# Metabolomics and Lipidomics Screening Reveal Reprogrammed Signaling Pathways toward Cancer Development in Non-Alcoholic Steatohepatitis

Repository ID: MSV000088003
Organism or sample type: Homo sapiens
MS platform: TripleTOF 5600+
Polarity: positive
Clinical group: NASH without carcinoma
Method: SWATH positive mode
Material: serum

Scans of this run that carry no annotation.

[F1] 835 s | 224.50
55.054 (39%); 67.054 (53%)
81.068 (55%); 91.053 (39%)
95.084 (78%); 109.098 (39%)
129.068 (41%); 149.021 (100%)
175.150 (47%); 205.155 (70%)

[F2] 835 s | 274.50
121.030 (5%); 133.102 (3%)
149.024 (100%); 150.027 (11%)
201.048 (13%); 202.050 (3%)
205.088 (5%); 256.300 (3%)
266.155 (3%); 270.279 (3%)

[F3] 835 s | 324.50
137.063 (72%); 185.102 (65%)
240.233 (100%); 277.216 (91%)
283.180 (72%); 291.197 (58%)
307.242 (62%); 317.111 (74%)
318.277 (62%); 321.128 (62%)

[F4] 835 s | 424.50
105.068 (43%); 387.181 (100%)
407.188 (41%); 409.160 (87%)
409.221 (62%); 410.158 (32%)
411.193 (28%); 414.298 (87%)
415.308 (29%); 416.302 (60%)

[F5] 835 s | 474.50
137.061 (46%); 217.018 (51%)
341.017 (81%); 429.091 (67%)
445.122 (100%); 447.117 (41%)
455.213 (47%); 461.209 (41%)
465.224 (43%); 466.332 (51%)

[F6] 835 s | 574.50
555.281 (61%); 556.384 (41%)
557.288 (67%); 559.288 (100%)
560.306 (45%); 563.331 (56%)
564.291 (42%); 567.291 (49%)
569.301 (60%); 571.283 (81%)

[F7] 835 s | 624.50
299.139 (100%); 300.140 (24%)
355.068 (34%); 383.324 (29%)
427.153 (30%); 428.311 (36%)
429.166 (32%); 610.185 (58%)
611.185 (38%); 612.187 (25%)

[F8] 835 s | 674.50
466.106 (15%); 467.116 (21%)
651.350 (45%); 652.348 (19%)
653.358 (15%); 655.229 (13%)
660.315 (23%); 661.317 (13%)
671.208 (100%); 672.212 (51%)

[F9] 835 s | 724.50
703.207 (100%); 703.326 (32%)
704.204 (45%); 704.345 (33%)
705.356 (40%); 707.358 (53%)
711.431 (61%); 715.329 (61%)
717.370 (46%); 721.349 (61%)

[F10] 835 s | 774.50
159.090 (41%); 758.239 (41%)
758.576 (44%); 761.368 (50%)
762.907 (54%); 763.393 (46%)
765.369 (100%); 766.397 (42%)
771.450 (45%); 772.419 (41%)

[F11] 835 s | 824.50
120.080 (55%); 159.094 (39%)
803.299 (69%); 804.451 (37%)
805.276 (37%); 809.412 (100%)
810.453 (38%); 815.441 (37%)
817.442 (34%); 821.467 (38%)

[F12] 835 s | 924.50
684.365 (63%); 906.597 (62%)
908.209 (68%); 909.289 (64%)
909.456 (100%); 910.595 (61%)
911.411 (67%); 913.049 (72%)
916.507 (68%); 922.853 (71%)

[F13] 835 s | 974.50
120.083 (47%); 416.214 (100%)
954.854 (48%); 962.810 (67%)
970.558 (72%); 970.740 (52%)
971.740 (52%); 971.852 (63%)
971.938 (75%); 972.069 (67%)

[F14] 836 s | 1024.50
366.138 (46%); 416.217 (49%)
1005.266 (100%); 1005.962 (49%)
1006.764 (91%); 1006.909 (48%)
1008.297 (82%); 1012.098 (45%)
1013.587 (46%); 1020.645 (53%)

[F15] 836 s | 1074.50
416.213 (100%); 702.338 (40%)
1053.648 (44%); 1059.396 (39%)
1062.518 (49%); 1062.664 (39%)
1064.394 (43%); 1066.857 (45%)
1067.431 (41%); 1068.465 (39%)

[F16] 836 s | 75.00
53.001 (13%); 53.038 (8%)
56.047 (7%); 58.039 (15%)
59.048 (100%); 60.078 (11%)
61.027 (22%); 69.043 (12%)
70.062 (8%); 72.079 (8%)

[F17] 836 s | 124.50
58.064 (39%); 59.048 (41%)
59.071 (14%); 60.045 (14%)
65.036 (21%); 72.080 (18%)
114.090 (14%); 117.061 (16%)
118.084 (100%); 121.027 (14%)

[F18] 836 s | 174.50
57.069 (10%); 73.064 (9%)
102.090 (16%); 105.069 (9%)
130.069 (9%); 133.066 (9%)
135.041 (17%); 149.023 (14%)
158.153 (100%); 159.154 (10%)

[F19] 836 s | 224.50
67.053 (32%); 81.068 (38%)
95.084 (58%); 109.101 (43%)
149.023 (100%); 159.066 (31%)
175.149 (79%); 193.157 (49%)
205.159 (87%); 211.168 (37%)

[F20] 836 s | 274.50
57.070 (3%); 121.030 (3%)
149.025 (100%); 150.027 (14%)
151.027 (3%); 201.047 (9%)
205.088 (6%); 256.298 (4%)
266.153 (4%); 271.280 (4%)

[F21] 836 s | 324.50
85.028 (92%); 137.061 (64%)
240.230 (77%); 277.219 (100%)
283.186 (64%); 305.113 (52%)
309.201 (65%); 317.225 (54%)
318.281 (56%); 320.296 (45%)

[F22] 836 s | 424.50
105.066 (76%); 121.063 (61%)
387.179 (99%); 387.244 (48%)
388.177 (46%); 407.175 (42%)
409.164 (84%); 409.209 (79%)
414.296 (100%); 416.304 (47%)

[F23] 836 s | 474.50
147.067 (39%); 217.015 (44%)
221.084 (60%); 341.019 (100%)
342.017 (34%); 429.089 (58%)
445.117 (77%); 455.227 (56%)
466.319 (53%); 467.266 (34%)

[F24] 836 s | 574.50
217.017 (71%); 553.277 (70%)
555.283 (100%); 556.386 (64%)
557.274 (83%); 559.288 (100%)
565.296 (71%); 569.294 (72%)
571.286 (79%); 572.301 (60%)

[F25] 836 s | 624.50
299.139 (100%); 355.073 (44%)
383.334 (29%); 427.151 (23%)
428.319 (39%); 429.166 (39%)
446.327 (21%); 610.183 (57%)
611.181 (50%); 612.180 (24%)

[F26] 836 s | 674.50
466.110 (14%); 467.124 (18%)
651.347 (40%); 652.353 (25%)
653.345 (14%); 655.249 (16%)
660.318 (20%); 661.315 (16%)
671.215 (100%); 672.221 (43%)

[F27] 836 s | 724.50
499.109 (48%); 703.195 (100%)
707.340 (47%); 709.356 (45%)
711.427 (65%); 713.339 (49%)
715.355 (53%); 717.346 (52%)
719.370 (46%); 721.361 (49%)

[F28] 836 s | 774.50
120.079 (62%); 753.393 (58%)
754.365 (58%); 756.450 (64%)
758.562 (74%); 763.401 (58%)
764.395 (76%); 765.379 (100%)
766.383 (77%); 771.428 (76%)

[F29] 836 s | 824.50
120.082 (79%); 129.103 (50%)
803.306 (49%); 804.470 (47%)
805.403 (46%); 807.473 (56%)
809.407 (100%); 810.419 (68%)
811.422 (58%); 815.446 (50%)

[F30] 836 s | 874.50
120.082 (38%); 159.095 (34%)
416.216 (41%); 762.902 (27%)
851.677 (27%); 853.161 (29%)
853.421 (69%); 854.410 (100%)
855.441 (31%); 859.467 (32%)

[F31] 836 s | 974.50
416.216 (100%); 417.220 (37%)
702.344 (59%); 969.480 (38%)
970.399 (44%); 970.520 (38%)
970.745 (50%); 971.617 (40%)
971.952 (63%); 972.101 (41%)

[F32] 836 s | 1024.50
416.207 (56%); 1005.220 (35%)
1005.328 (70%); 1005.632 (33%)
1006.111 (32%); 1006.524 (37%)
1008.109 (100%); 1009.065 (38%)
1009.499 (65%); 1009.681 (37%)

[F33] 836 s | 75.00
53.002 (8%); 53.040 (8%)
56.050 (4%); 59.050 (100%)
60.050 (4%); 60.080 (11%)
61.030 (10%); 69.045 (39%)
70.063 (13%); 72.080 (10%)

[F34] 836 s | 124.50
58.065 (80%); 59.049 (45%)
59.071 (34%); 65.038 (26%)
72.081 (23%); 73.066 (25%)
80.049 (21%); 109.012 (27%)
118.085 (100%); 121.028 (26%)

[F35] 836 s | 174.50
79.054 (10%); 102.092 (14%)
135.044 (10%); 143.090 (9%)
149.025 (19%); 158.154 (100%)
159.159 (9%); 163.039 (8%)
163.123 (9%); 164.056 (11%)

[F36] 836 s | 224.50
67.054 (45%); 81.070 (39%)
95.085 (56%); 149.025 (97%)
159.065 (47%); 175.147 (73%)
193.161 (53%); 205.161 (100%)
219.175 (44%); 220.187 (38%)

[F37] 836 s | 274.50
121.031 (3%); 149.024 (100%)
150.026 (11%); 201.049 (14%)
205.087 (7%); 207.098 (3%)
255.166 (3%); 256.302 (6%)
259.209 (3%); 266.156 (3%)

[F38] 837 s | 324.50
85.027 (80%); 133.097 (37%)
240.229 (41%); 277.217 (100%)
279.214 (26%); 283.187 (53%)
295.224 (47%); 317.222 (29%)
318.275 (41%); 320.293 (42%)

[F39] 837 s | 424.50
105.070 (44%); 121.062 (30%)
387.179 (54%); 402.238 (29%)
409.163 (77%); 409.232 (37%)
411.189 (29%); 414.296 (100%)
415.311 (27%); 416.314 (34%)

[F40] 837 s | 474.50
137.060 (43%); 147.066 (50%)
217.016 (58%); 221.085 (51%)
341.018 (85%); 429.087 (68%)
445.121 (100%); 446.122 (42%)
466.331 (65%); 467.268 (43%)

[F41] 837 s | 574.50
217.015 (61%); 315.050 (52%)
555.287 (49%); 557.274 (50%)
559.283 (100%); 561.321 (60%)
565.291 (79%); 567.294 (55%)
569.305 (66%); 571.289 (76%)

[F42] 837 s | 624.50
299.142 (100%); 300.145 (30%)
355.071 (38%); 383.332 (24%)
427.154 (26%); 428.318 (40%)
429.165 (34%); 610.182 (45%)
611.185 (36%); 612.175 (32%)

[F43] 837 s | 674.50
373.078 (10%); 466.119 (14%)
467.119 (26%); 651.346 (35%)
652.353 (18%); 653.356 (15%)
655.237 (12%); 660.310 (21%)
671.217 (100%); 672.216 (51%)

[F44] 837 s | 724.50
499.112 (31%); 703.205 (100%)
704.213 (32%); 707.339 (30%)
709.365 (38%); 711.440 (95%)
715.326 (52%); 719.275 (26%)
721.372 (34%); 722.381 (40%)

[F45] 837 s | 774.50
120.081 (83%); 129.102 (56%)
568.319 (72%); 755.382 (60%)
758.573 (79%); 762.912 (69%)
764.424 (74%); 765.381 (100%)
769.395 (62%); 772.448 (70%)

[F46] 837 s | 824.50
120.081 (56%); 129.104 (49%)
159.091 (82%); 809.412 (100%)
810.403 (45%); 811.429 (57%)
812.434 (49%); 817.430 (44%)
820.503 (43%); 820.948 (47%)

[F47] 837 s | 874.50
86.095 (38%); 120.081 (52%)
129.101 (43%); 159.091 (43%)
416.214 (45%); 853.019 (54%)
853.423 (100%); 854.440 (85%)
855.412 (42%); 859.478 (56%)

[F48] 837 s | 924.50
120.081 (35%); 907.318 (36%)
907.962 (41%); 908.080 (37%)
909.251 (40%); 909.405 (100%)
910.039 (32%); 910.490 (37%)
910.942 (34%); 915.255 (34%)

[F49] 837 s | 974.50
416.214 (100%); 702.344 (50%)
961.611 (54%); 962.399 (51%)
969.826 (60%); 970.570 (69%)
971.758 (53%); 971.852 (63%)
971.969 (69%); 972.138 (54%)

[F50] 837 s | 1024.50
1002.130 (71%); 1005.140 (100%)
1006.576 (64%); 1006.685 (97%)
1007.766 (59%); 1008.166 (77%)
1009.488 (77%); 1009.689 (74%)
1011.004 (62%); 1012.098 (59%)

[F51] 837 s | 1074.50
366.138 (57%); 416.215 (100%)
1059.497 (60%); 1061.527 (61%)
1062.993 (76%); 1064.688 (62%)
1067.293 (56%)

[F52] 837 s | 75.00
53.002 (16%); 53.038 (10%)
58.067 (10%); 59.049 (100%)
60.052 (8%); 60.079 (4%)
61.029 (6%); 67.051 (4%)
69.044 (19%); 70.065 (7%)

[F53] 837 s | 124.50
58.066 (34%); 59.050 (43%)
59.072 (21%); 65.040 (21%)
72.080 (18%); 73.066 (15%)
93.067 (13%); 108.084 (17%)
118.087 (100%); 121.026 (15%)

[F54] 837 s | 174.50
102.091 (9%); 115.055 (8%)
134.060 (8%); 135.046 (9%)
149.023 (19%); 156.079 (8%)
158.156 (100%); 159.085 (10%)
159.162 (9%); 170.098 (12%)

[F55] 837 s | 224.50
55.054 (51%); 67.054 (54%)
79.053 (39%); 81.070 (50%)
95.086 (86%); 149.025 (100%)
159.068 (53%); 175.148 (43%)
205.162 (69%); 211.169 (38%)

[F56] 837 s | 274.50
57.071 (3%); 121.028 (5%)
129.065 (3%); 149.023 (100%)
150.025 (10%); 201.046 (11%)
205.085 (5%); 239.164 (3%)
256.298 (3%); 266.157 (3%)

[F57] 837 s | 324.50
85.027 (100%); 163.149 (21%)
217.015 (22%); 240.231 (28%)
277.215 (63%); 283.191 (60%)
291.202 (25%); 317.217 (37%)
318.277 (24%); 321.138 (19%)

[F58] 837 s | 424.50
295.102 (38%); 387.187 (48%)
395.244 (32%); 407.201 (44%)
409.172 (100%); 409.222 (71%)
414.303 (80%); 416.294 (33%)
417.308 (32%); 421.189 (45%)

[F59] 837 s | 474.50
217.020 (32%); 221.085 (43%)
341.021 (100%); 429.092 (56%)
445.122 (87%); 446.121 (41%)
453.226 (35%); 459.172 (34%)
466.332 (35%); 469.216 (39%)

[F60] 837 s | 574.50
551.231 (42%); 552.338 (63%)
555.286 (76%); 557.276 (59%)
559.291 (84%); 560.300 (52%)
565.303 (42%); 567.299 (42%)
569.282 (100%); 571.294 (47%)

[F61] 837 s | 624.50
299.139 (100%); 355.070 (45%)
383.328 (31%); 427.150 (31%)
428.313 (46%); 429.162 (34%)
610.184 (52%); 611.184 (31%)
612.190 (23%); 613.321 (27%)

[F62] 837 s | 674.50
466.114 (10%); 467.122 (19%)
651.351 (32%); 652.352 (16%)
655.239 (10%); 657.346 (9%)
660.310 (14%); 661.317 (13%)
671.211 (100%); 672.216 (46%)

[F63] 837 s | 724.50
499.117 (53%); 703.206 (100%)
703.330 (41%); 704.198 (42%)
709.353 (50%); 711.428 (97%)
712.427 (43%); 715.335 (50%)
716.356 (41%); 721.355 (58%)

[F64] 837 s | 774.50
120.080 (43%); 755.413 (55%)
757.353 (40%); 758.231 (68%)
759.314 (51%); 760.225 (39%)
762.908 (54%); 765.376 (100%)
767.392 (45%); 772.440 (61%)

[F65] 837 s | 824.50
86.096 (53%); 120.082 (74%)
129.104 (61%); 159.092 (77%)
801.398 (49%); 803.307 (89%)
807.340 (58%); 809.409 (100%)
811.417 (54%); 821.454 (73%)

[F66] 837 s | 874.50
120.080 (29%); 129.103 (22%)
159.092 (27%); 416.220 (25%)
852.475 (24%); 853.402 (100%)
854.391 (26%); 855.176 (22%)
861.176 (19%); 865.790 (21%)

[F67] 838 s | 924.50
120.080 (80%); 902.626 (68%)
906.319 (67%); 908.448 (66%)
909.276 (82%); 909.412 (100%)
911.442 (69%); 912.485 (72%)
920.554 (69%); 921.516 (76%)

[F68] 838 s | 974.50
416.219 (100%); 702.343 (48%)
967.398 (41%); 970.554 (88%)
970.806 (41%); 971.871 (52%)
971.964 (47%); 972.061 (65%)
972.165 (49%); 972.962 (42%)

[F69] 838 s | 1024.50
366.143 (71%); 416.211 (64%)
1005.221 (77%); 1005.355 (100%)
1006.515 (81%); 1006.631 (89%)
1006.777 (92%); 1007.545 (74%)
1008.263 (70%); 1011.115 (94%)

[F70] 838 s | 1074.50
366.141 (79%); 416.212 (100%)
657.235 (71%); 1051.557 (89%)
1052.923 (77%); 1056.214 (84%)
1057.506 (82%); 1062.310 (89%)
1066.655 (69%); 1067.412 (86%)

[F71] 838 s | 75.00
53.003 (22%); 53.037 (10%)
55.059 (8%); 58.064 (6%)
59.050 (100%); 60.047 (6%)
60.081 (8%); 61.033 (18%)
69.044 (18%); 72.079 (6%)

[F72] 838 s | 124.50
58.065 (65%); 59.049 (50%)
59.073 (18%); 65.039 (20%)
72.082 (14%); 73.066 (15%)
108.080 (15%); 118.087 (100%)
121.034 (27%); 122.098 (18%)

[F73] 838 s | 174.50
57.070 (11%); 102.092 (32%)
130.070 (9%); 133.069 (9%)
135.045 (11%); 149.025 (22%)
158.155 (100%); 159.160 (16%)
162.111 (16%); 170.097 (9%)

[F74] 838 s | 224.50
55.054 (35%); 81.067 (38%)
95.084 (57%); 149.023 (84%)
175.148 (80%); 193.156 (47%)
205.159 (100%); 211.168 (36%)
219.049 (35%); 220.183 (45%)

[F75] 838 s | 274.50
121.028 (4%); 133.095 (3%)
149.022 (100%); 150.026 (14%)
201.046 (12%); 205.084 (7%)
237.148 (3%); 256.297 (4%)
266.148 (4%); 271.189 (3%)

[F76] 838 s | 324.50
85.029 (100%); 163.147 (20%)
240.234 (30%); 265.193 (22%)
277.215 (44%); 283.190 (42%)
295.223 (29%); 309.200 (39%)
318.273 (32%); 320.295 (25%)

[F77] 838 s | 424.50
207.033 (35%); 295.108 (39%)
387.178 (68%); 395.236 (35%)
409.169 (100%); 409.253 (48%)
410.175 (35%); 414.298 (66%)
416.308 (59%); 417.194 (34%)

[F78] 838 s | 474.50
147.063 (73%); 217.020 (44%)
221.085 (50%); 341.017 (100%)
369.125 (41%); 429.090 (74%)
445.122 (85%); 446.126 (38%)
455.202 (47%); 466.328 (60%)

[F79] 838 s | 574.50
555.294 (89%); 556.390 (50%)
557.282 (95%); 559.282 (93%)
560.322 (65%); 563.317 (47%)
564.355 (59%); 565.300 (72%)
569.284 (100%); 571.290 (73%)

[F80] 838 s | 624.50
299.143 (100%); 355.071 (31%)
383.332 (28%); 427.155 (25%)
428.316 (39%); 429.166 (24%)
607.290 (23%); 610.188 (62%)
611.183 (52%); 612.182 (37%)

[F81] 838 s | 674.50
651.349 (44%); 652.350 (16%)
655.246 (13%); 657.240 (14%)
660.312 (23%); 661.323 (14%)
663.315 (12%); 665.303 (26%)
671.211 (100%); 672.211 (44%)

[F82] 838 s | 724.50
499.110 (67%); 701.315 (44%)
703.200 (100%); 703.337 (52%)
704.199 (58%); 706.410 (37%)
707.341 (40%); 711.423 (79%)
712.371 (45%); 721.364 (46%)

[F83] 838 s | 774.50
120.079 (60%); 159.092 (62%)
757.385 (59%); 758.230 (61%)
758.579 (66%); 760.216 (77%)
763.404 (100%); 765.377 (59%)
765.428 (70%); 772.440 (76%)

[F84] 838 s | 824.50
120.080 (84%); 129.103 (64%)
159.093 (54%); 803.278 (100%)
804.450 (54%); 809.403 (76%)
810.396 (49%); 811.401 (57%)
812.951 (44%); 822.059 (44%)

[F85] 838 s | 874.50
120.081 (61%); 129.104 (50%)
159.093 (51%); 416.219 (61%)
851.412 (52%); 853.416 (100%)
854.293 (47%); 854.429 (78%)
855.424 (75%); 858.495 (67%)

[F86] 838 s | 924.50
120.081 (75%); 907.456 (71%)
908.038 (70%); 908.145 (100%)
909.371 (96%); 909.464 (84%)
910.230 (70%); 910.700 (69%)
911.151 (69%); 912.009 (69%)

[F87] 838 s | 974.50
416.217 (100%); 960.516 (51%)
966.580 (43%); 969.469 (58%)
970.491 (45%); 970.624 (81%)
971.475 (51%); 971.868 (44%)
972.048 (43%); 972.145 (89%)

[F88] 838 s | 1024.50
416.214 (95%); 1003.635 (63%)
1003.817 (71%); 1005.080 (78%)
1005.207 (61%); 1006.661 (76%)
1006.779 (100%); 1008.101 (81%)
1009.510 (63%); 1016.541 (66%)

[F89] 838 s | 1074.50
416.213 (100%); 702.333 (47%)
1054.093 (50%); 1056.514 (52%)
1061.460 (48%); 1065.036 (55%)
1065.816 (62%); 1066.952 (50%)
1068.398 (45%); 1072.423 (48%)

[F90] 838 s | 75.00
53.001 (17%); 57.065 (3%)
59.048 (100%); 60.051 (9%)
61.041 (11%); 65.037 (4%)
69.042 (20%); 70.063 (5%)
71.068 (4%); 72.077 (6%)

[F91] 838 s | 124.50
58.065 (45%); 59.049 (47%)
59.073 (20%); 65.037 (23%)
67.054 (13%); 72.079 (11%)
79.052 (9%); 91.053 (9%)
118.086 (100%); 121.029 (27%)

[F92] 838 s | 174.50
57.070 (10%); 102.091 (14%)
133.061 (8%); 149.023 (20%)
152.067 (8%); 157.096 (10%)
158.154 (100%); 159.159 (10%)
163.039 (8%); 170.093 (13%)

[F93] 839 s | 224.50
67.053 (31%); 95.084 (48%)
140.999 (45%); 149.020 (100%)
175.148 (53%); 177.125 (30%)
193.161 (34%); 205.158 (82%)
219.049 (46%); 220.182 (45%)

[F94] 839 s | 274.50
93.070 (3%); 121.028 (3%)
149.022 (100%); 150.024 (12%)
201.045 (10%); 205.081 (4%)
251.165 (3%); 256.299 (5%)
266.150 (3%); 270.276 (2%)

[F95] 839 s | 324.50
85.028 (97%); 112.895 (42%)
277.217 (100%); 283.188 (84%)
295.223 (41%); 301.141 (55%)
307.242 (38%); 310.163 (42%)
316.144 (47%); 318.279 (64%)

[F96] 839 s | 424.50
387.184 (61%); 407.177 (62%)
409.166 (75%); 409.224 (74%)
414.304 (100%); 415.234 (45%)
416.313 (81%); 417.202 (67%)
417.323 (55%); 421.219 (64%)

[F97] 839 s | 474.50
137.058 (42%); 221.081 (43%)
315.051 (54%); 341.015 (100%)
369.125 (40%); 429.088 (84%)
445.119 (96%); 446.117 (40%)
455.234 (52%); 466.330 (54%)

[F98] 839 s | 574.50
217.015 (31%); 553.345 (32%)
554.321 (41%); 555.286 (62%)
557.289 (100%); 559.292 (42%)
560.316 (32%); 565.298 (34%)
569.290 (32%); 571.278 (39%)

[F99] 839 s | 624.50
299.141 (100%); 355.071 (52%)
427.154 (23%); 428.314 (37%)
429.167 (36%); 429.323 (25%)
610.186 (67%); 611.188 (41%)
612.187 (27%); 615.209 (23%)

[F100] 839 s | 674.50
467.116 (21%); 529.204 (17%)
651.351 (47%); 653.362 (16%)
655.234 (23%); 660.313 (18%)
660.424 (17%); 661.313 (18%)
671.215 (100%); 672.215 (56%)
